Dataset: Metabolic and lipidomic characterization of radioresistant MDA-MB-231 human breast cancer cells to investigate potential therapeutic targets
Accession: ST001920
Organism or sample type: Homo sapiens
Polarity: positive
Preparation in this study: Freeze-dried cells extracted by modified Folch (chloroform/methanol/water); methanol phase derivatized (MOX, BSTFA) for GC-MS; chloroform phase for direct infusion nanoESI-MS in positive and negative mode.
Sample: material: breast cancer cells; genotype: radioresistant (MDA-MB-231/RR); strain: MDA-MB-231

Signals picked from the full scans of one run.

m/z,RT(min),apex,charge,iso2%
787.7,1.92,9.2e4,-,-
720.3,1.92,5.0e4,-,-
732.6,1.93,6.3e4,1,-
1010.9,1.93,1.4e5,-,-
761.4,1.93,6.6e4,-,-
801.3,1.93,7.2e4,-,-
804.1,1.93,6.9e4,-,-
1011.3,1.93,1.7e5,-,-
786.0,1.94,6.0e4,-,-
803.8,1.95,5.3e4,-,-
820.3,1.95,4.7e4,-,-
1012.2,1.95,1.2e5,-,-
585.1,1.95,5.3e4,-,-
801.6,1.95,6.6e4,-,-
720.5,1.96,4.5e4,-,-
803.9,1.96,9.8e4,-,-
819.4,1.96,5.2e4,-,-
761.6,1.96,7.2e4,-,-
787.0,1.98,1.5e5,-,-
831.3,1.99,5.0e4,-,-
